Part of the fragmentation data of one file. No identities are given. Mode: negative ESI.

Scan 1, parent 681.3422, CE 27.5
main peaks	483.312
other peaks	197.119, 223.134, 421.311, 439.323, 484.315, 681.341

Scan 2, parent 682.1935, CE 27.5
main peaks	53.901, 59.014, 61.988, 77.993, 122.986, 184.820, 659.390

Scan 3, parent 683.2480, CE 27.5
main peaks	104.955, 145.038, 269.932, 337.074, 349.433, 356.125, 359.675, 371.149, 403.177, 485.216
other peaks	52.990

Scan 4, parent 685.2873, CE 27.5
main peaks	271.025, 300.028, 301.034, 685.283
other peaks	59.014, 61.988, 151.004, 178.999, 209.118, 243.030, 254.021, 255.030, 272.028

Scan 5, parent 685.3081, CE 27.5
main peaks	179.108
other peaks	135.118, 150.069, 180.112, 223.098, 523.326

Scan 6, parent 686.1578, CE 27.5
main peaks	61.988, 271.025, 299.020, 314.043, 315.051, 623.162
other peaks	88.988, 134.037, 151.004, 193.050, 199.040, 227.034, 243.030, 255.030, 257.046, 285.040, 300.027, 624.166

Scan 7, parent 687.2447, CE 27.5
main peaks	419.122, 687.245
other peaks	64.001, 66.971, 78.959, 141.870, 196.895, 284.066, 303.093, 420.126

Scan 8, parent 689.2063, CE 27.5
main peaks	68.996, 112.986

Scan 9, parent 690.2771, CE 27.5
main peaks	356.127, 371.151, 403.175, 485.219
other peaks	61.988, 101.007, 256.950, 257.047, 272.069, 313.107, 327.087, 341.102, 357.133, 404.182, 486.222, 538.143, 604.215, 634.839

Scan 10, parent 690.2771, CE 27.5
main peaks	356.127, 371.150, 403.176, 485.218
other peaks	71.014, 116.062, 118.010, 207.780, 209.118, 242.023, 257.046, 272.070, 313.108, 326.079, 327.088, 341.104, 357.133, 358.106, 372.156, 388.152, 404.179, 480.506, 486.219

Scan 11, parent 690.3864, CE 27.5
main peaks	485.328
other peaks	486.331

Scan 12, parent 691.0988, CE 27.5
main peaks	96.960
other peaks	79.957, 125.025, 177.020, 407.079, 425.088, 479.030

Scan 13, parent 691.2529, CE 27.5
main peaks	69.023, 98.225
other peaks	54.485, 62.822, 64.220, 68.336, 468.723, 471.138

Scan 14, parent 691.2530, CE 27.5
main peaks	84.083, 127.898, 188.069, 188.089, 271.234, 593.821

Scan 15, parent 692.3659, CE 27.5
main peaks	61.988

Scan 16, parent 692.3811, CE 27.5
main peaks	61.988

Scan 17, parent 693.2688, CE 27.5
main peaks	61.988, 78.959, 93.035, 137.024, 203.259, 257.863, 407.156, 454.322, 693.269

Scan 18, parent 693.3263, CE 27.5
main peaks	61.988, 209.118, 211.134
other peaks	59.014, 73.100, 78.974, 152.996, 177.057, 212.138, 227.129, 253.093, 274.891, 282.284, 445.209, 447.224, 474.111, 639.333, 693.326

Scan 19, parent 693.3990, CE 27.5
main peaks	61.988, 495.371
other peaks	59.014, 69.057, 71.014, 78.959, 113.025, 116.929, 137.061, 150.069, 152.996, 164.085, 165.056, 169.124, 179.108, 191.056, 209.119, 211.134, 247.096, 451.343, 465.224, 494.362, 496.375, 531.251, 657.424, 658.424, 661.332

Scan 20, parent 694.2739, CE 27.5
main peaks	255.233, 426.151, 694.271
other peaks	91.974, 121.957, 139.942, 152.996, 205.159

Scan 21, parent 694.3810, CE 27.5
main peaks	61.988

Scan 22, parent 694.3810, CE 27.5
main peaks	61.988, 469.332
other peaks	425.341, 470.338, 631.383

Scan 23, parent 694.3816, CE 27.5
main peaks	61.988

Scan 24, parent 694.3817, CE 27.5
main peaks	61.988
other peaks	469.332, 470.337, 631.385

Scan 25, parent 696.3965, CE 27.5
main peaks	61.988

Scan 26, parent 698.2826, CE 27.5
main peaks	61.988, 68.993, 99.046, 162.839, 164.836
other peaks	68.997, 75.088, 84.890, 255.105, 396.077, 549.472

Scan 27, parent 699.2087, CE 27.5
main peaks	59.014
other peaks	121.030

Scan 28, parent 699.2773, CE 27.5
main peaks	84.951, 85.004
other peaks	69.032, 82.954

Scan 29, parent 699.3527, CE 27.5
main peaks	501.323
other peaks	61.988, 69.006, 171.103, 421.312, 439.322, 483.312, 484.316, 502.326, 699.352

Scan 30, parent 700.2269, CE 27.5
main peaks	700.227
other peaks	61.988, 63.047, 75.963, 193.145, 265.235, 496.135, 497.144, 510.151, 511.162, 512.174, 513.177, 544.159, 571.182, 572.183, 599.217, 630.194, 657.222, 658.221

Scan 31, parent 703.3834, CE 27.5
main peaks	69.003
other peaks	61.988, 78.959, 95.113, 138.866, 149.880, 255.232

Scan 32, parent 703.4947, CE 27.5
main peaks	78.959, 467.316
other peaks	61.988, 96.970, 152.996, 255.233, 256.236, 267.195, 391.223, 423.328, 425.345, 449.304, 468.320, 469.332, 470.336

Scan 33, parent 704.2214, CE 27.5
main peaks	61.988
other peaks	59.014, 484.155, 558.191

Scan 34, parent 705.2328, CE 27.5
main peaks	507.204, 508.205
other peaks	61.988, 94.121, 103.127, 121.030, 327.052, 357.097, 441.786, 477.159, 591.204

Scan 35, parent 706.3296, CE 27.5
main peaks	61.988

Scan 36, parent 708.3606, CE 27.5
main peaks	223.134
other peaks	59.014, 61.988, 179.144, 195.139, 205.123, 224.137, 253.093, 459.224

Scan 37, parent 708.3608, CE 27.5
main peaks	61.988

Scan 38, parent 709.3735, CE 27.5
main peaks	451.321, 511.343
other peaks	59.014, 61.988, 99.045, 171.103, 197.023, 277.219, 452.324, 512.348, 709.369

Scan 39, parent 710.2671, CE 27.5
main peaks	61.988

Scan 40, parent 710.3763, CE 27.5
main peaks	61.988

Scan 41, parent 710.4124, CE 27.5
main peaks	171.103, 277.217
other peaks	61.988, 172.105, 245.852, 255.232, 264.273, 278.220, 666.156

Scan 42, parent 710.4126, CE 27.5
main peaks	171.103, 277.217
other peaks	61.988, 71.082, 253.093, 278.220, 280.998, 356.017

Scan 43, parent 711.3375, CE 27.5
main peaks	69.074, 197.118, 209.118, 227.129, 711.339
other peaks	54.966, 61.988, 71.014, 125.025, 198.121, 201.941, 210.122, 211.133, 214.764, 235.082, 253.093, 289.073, 417.987, 433.209, 445.209, 541.188, 608.895, 625.315

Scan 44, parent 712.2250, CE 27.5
main peaks	61.988

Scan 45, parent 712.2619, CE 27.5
main peaks	507.203
other peaks	121.030, 137.024, 327.052, 342.074, 357.098, 358.104, 477.156, 492.177, 508.208

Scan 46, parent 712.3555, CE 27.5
main peaks	209.119, 223.134
other peaks	59.014, 61.988, 69.034, 69.038, 71.014, 83.050, 163.113, 195.139, 205.124, 210.122, 224.137, 227.129, 253.093, 459.223

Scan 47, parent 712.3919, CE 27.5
main peaks	61.988, 487.343
other peaks	443.353, 488.347, 649.396

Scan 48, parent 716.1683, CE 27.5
main peaks	61.988, 329.030, 344.054, 345.061, 653.172
other peaks	230.021, 242.022, 258.017, 259.023, 270.017, 271.024, 273.043, 286.012, 287.020, 301.036, 315.016, 330.038, 654.176

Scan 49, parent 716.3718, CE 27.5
main peaks	61.988

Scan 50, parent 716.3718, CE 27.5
main peaks	61.988

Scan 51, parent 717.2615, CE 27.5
main peaks	191.056
other peaks	85.030, 192.060, 337.093

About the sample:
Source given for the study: Schisandra chinensis
Instrument: Q Exactive
Project: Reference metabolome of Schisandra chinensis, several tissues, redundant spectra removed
